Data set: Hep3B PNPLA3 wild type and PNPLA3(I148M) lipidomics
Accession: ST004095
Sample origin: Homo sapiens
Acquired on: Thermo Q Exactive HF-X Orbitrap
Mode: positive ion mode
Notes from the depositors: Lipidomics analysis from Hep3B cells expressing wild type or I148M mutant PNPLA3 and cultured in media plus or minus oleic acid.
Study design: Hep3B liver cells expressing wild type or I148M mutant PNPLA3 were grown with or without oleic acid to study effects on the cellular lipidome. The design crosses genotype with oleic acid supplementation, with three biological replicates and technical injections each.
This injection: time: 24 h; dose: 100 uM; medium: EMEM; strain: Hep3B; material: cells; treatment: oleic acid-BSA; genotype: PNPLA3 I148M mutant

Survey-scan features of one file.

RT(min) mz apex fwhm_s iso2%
15.15 765.643 6.3e5 9 -
15.16 595.529 5.8e6 7 -
15.16 1181.062 5.2e6 6 34
15.16 1228.008 1.5e6 6 42
15.16 685.499 9.0e5 6 -
15.16 527.435 6.3e5 260 -
15.16 608.149 6.2e5 4 -
15.17 1125.798 4.2e6 7 26
15.17 688.587 3.7e6 6 17
15.17 1130.753 2.1e6 7 -
15.17 452.394 7.7e5 283 -
15.19 680.481 1.9e6 16 -
15.19 679.481 1.5e6 8 -
15.19 584.473 1.2e6 283 -
15.19 1254.023 9.1e5 7 39
15.19 1160.801 6.4e5 5 -
15.21 367.321 1.2e6 16 -
15.21 676.588 7.9e5 7 -
15.21 986.885 7.2e5 65 -
15.21 571.461 7.1e5 242 -
15.21 1301.018 6.7e5 5 -
15.22 247.242 9.9e5 7 -
15.23 265.252 3.3e6 7 -
15.23 723.510 1.3e6 13 -
15.23 644.494 1.0e6 77 -
15.23 214.385 8.1e5 7 -
15.23 638.865 7.6e5 7 -
15.25 705.497 2.5e6 8 -
15.25 526.431 2.0e6 349 -
15.25 482.405 1.5e6 292 -
15.25 214.381 1.5e6 12 -
15.25 711.513 1.3e6 8 -
15.25 694.598 9.0e5 7 -
15.25 689.521 9.0e5 9 -
15.25 703.654 8.8e5 40 -
15.26 663.453 4.0e6 18 14
15.26 274.274 2.9e6 58 -
15.26 1280.039 2.2e6 6 35
15.26 633.879 1.5e6 6 -
15.26 643.316 1.5e6 7 -
15.26 540.447 1.2e6 308 -
15.26 704.557 7.8e5 7 -
15.26 341.123 7.7e5 9 -
15.26 337.469 7.6e5 9 -
15.26 644.329 7.1e5 6 -
15.26 634.873 7.0e5 7 -
15.28 666.605 2.5e6 13 -
15.28 614.483 2.0e6 282 -
15.28 672.525 8.7e5 68 -
15.28 770.650 7.5e5 11 -
15.28 630.619 7.1e5 6 -
15.29 972.734 6.9e6 7 24
15.29 798.600 6.5e6 7 14
15.29 646.549 2.6e6 4 -
15.29 1283.112 2.2e6 5 59
15.29 361.273 1.9e6 5 -
15.29 806.606 1.4e6 8 -
15.29 556.441 1.2e6 307 -
15.29 287.237 1.0e6 5 -
15.29 627.533 9.5e5 4 -
15.31 824.615 7.1e6 6 14
15.31 730.574 4.8e6 6 -
15.31 1288.065 3.6e6 5 46
15.31 828.647 2.8e6 16 14
15.31 846.637 2.4e6 23 -
15.31 714.603 2.1e6 7 -
15.31 668.617 1.0e6 61 -
15.31 890.662 7.3e5 14 -
15.32 683.501 4.7e6 5 16
15.32 826.679 4.1e6 6 12
15.32 552.571 3.3e6 6 -
15.32 825.688 2.1e6 15 -
15.32 836.615 1.9e6 8 -
15.32 537.535 1.3e6 62 -
15.32 988.729 1.2e6 6 41
15.32 311.258 1.0e6 6 -
15.32 892.679 7.1e5 11 -
15.32 831.695 6.7e5 13 -
15.34 776.616 2.5e6 18 -
15.34 808.666 1.7e6 6 -
15.34 632.598 8.1e5 6 -
15.34 646.612 8.0e5 6 -
15.34 246.243 6.6e5 47 -
15.34 463.448 6.0e5 5 -
15.35 688.587 2.6e6 6 17
15.37 693.543 2.5e6 6 11
15.37 709.517 1.1e6 6 -
15.37 740.619 7.7e5 6 -
15.39 227.070 1.5e6 211 -
15.39 822.599 7.7e5 9 -
15.40 745.656 5.0e6 21 -
15.40 271.151 9.0e5 20 -
15.42 749.606 1.0e6 6 -
15.43 744.649 1.1e6 6 -
15.45 802.632 8.1e6 23 -
15.45 866.663 1.9e6 26 21
15.45 352.246 8.4e5 29 -
15.45 747.608 6.5e5 31 -
15.46 669.543 5.0e6 8 12
15.46 664.587 4.4e6 9 -
15.46 772.620 2.7e6 23 -
15.46 685.517 1.9e6 9 15
15.46 707.606 1.6e6 21 -
15.46 629.549 6.3e5 10 -
15.48 780.590 8.4e6 8 13
15.48 946.719 3.1e6 7 20
15.49 1134.787 3.6e6 7 48
15.49 1151.814 8.2e5 6 60
15.49 796.667 7.7e5 8 -
15.49 1156.769 6.2e5 7 56
15.51 664.635 2.6e6 7 -
15.51 810.599 2.5e6 10 -
15.51 1265.846 1.8e6 6 29
15.51 658.553 7.7e5 7 -
15.51 1289.134 6.3e5 6 -
15.51 1342.895 6.1e5 7 -
15.53 602.587 8.5e6 7 11
15.53 642.579 8.1e6 7 11
15.53 634.613 1.8e6 6 -
15.53 369.351 9.9e5 48 -
15.53 1325.866 9.1e5 9 32
15.53 798.637 8.5e5 45 -
15.54 892.651 2.1e6 6 20
15.54 746.663 1.8e6 23 -
15.54 806.606 1.2e6 7 -
15.54 656.595 7.8e5 6 -
15.56 578.587 5.6e6 6 9
15.56 729.660 2.1e6 22 -
15.56 600.569 1.1e6 6 -
15.56 1028.921 1.0e6 21 -
15.56 622.627 6.6e5 4 -
15.56 732.590 6.1e5 7 -
15.59 576.571 7.2e6 6 -
15.59 594.582 7.2e6 6 9
15.59 616.564 5.4e6 6 10
15.59 638.572 3.3e6 8 -
15.59 933.270 1.9e6 7 75
15.59 638.618 1.4e6 6 -
15.59 747.682 8.3e5 20 -
15.59 1006.861 7.6e5 26 -
15.59 731.688 6.7e5 24 -
15.60 631.527 1.3e6 6 -
15.60 1027.912 1.2e6 25 -
15.60 632.534 9.1e5 6 -
15.60 626.572 8.3e5 6 -
15.60 707.491 6.3e5 24 -
15.62 647.459 1.3e6 11 -
15.63 730.682 1.1e6 23 -
15.65 874.630 2.6e6 7 -
15.65 713.665 1.2e6 4 -
15.65 1148.803 6.9e5 6 -
15.66 686.655 4.1e6 11 -
15.66 664.587 3.1e6 6 -
15.66 1054.707 1.2e6 5 -
15.66 714.687 6.3e5 6 -
15.66 386.341 6.3e5 13 -
15.66 1110.787 5.9e5 5 -
15.68 669.629 4.5e6 12 13
15.68 1314.201 4.4e6 4 44
15.68 684.568 3.5e6 5 21
15.68 972.733 3.2e6 5 24
15.68 822.636 2.9e6 16 -
15.68 771.638 1.8e6 6 -
15.68 821.650 1.2e6 17 -
15.69 848.652 7.4e6 18 -
15.69 610.591 1.9e6 6 30
15.69 688.520 1.1e6 38 -
15.69 262.253 1.0e6 4 -
15.69 1292.220 9.3e5 4 -
15.71 748.621 7.3e6 16 17
15.71 1481.271 3.1e6 4 47
15.71 649.660 1.6e6 12 -
15.71 652.623 1.1e6 6 -
15.71 690.604 1.1e6 7 -
15.71 214.383 1.1e6 13 -
15.71 1262.168 6.0e5 5 -
15.72 832.661 8.2e6 6 13
15.72 594.581 5.7e6 6 -
15.72 576.571 5.0e6 6 10
15.72 774.637 3.8e6 21 19
15.72 1645.339 1.3e6 6 73
15.72 214.379 1.1e6 8 -
15.72 1623.359 8.5e5 4 -
15.72 729.688 8.1e5 9 -
15.72 716.552 7.1e5 53 -
15.72 426.821 6.4e5 12 -
15.74 1626.363 3.1e6 8 61
15.74 687.658 2.0e6 11 -
15.74 795.673 1.4e6 12 -
15.74 819.693 1.4e6 12 -
15.74 853.642 1.2e6 10 -
15.74 916.676 1.1e6 13 -
15.74 203.417 1.1e6 16 -
15.74 203.423 9.6e5 13 -
15.74 825.173 7.7e5 11 -
15.75 806.938 3.1e6 7 -
15.75 820.510 3.1e6 7 -
15.75 821.525 1.6e6 7 -
15.75 836.169 1.6e6 8 -
15.75 446.832 9.0e5 10 -
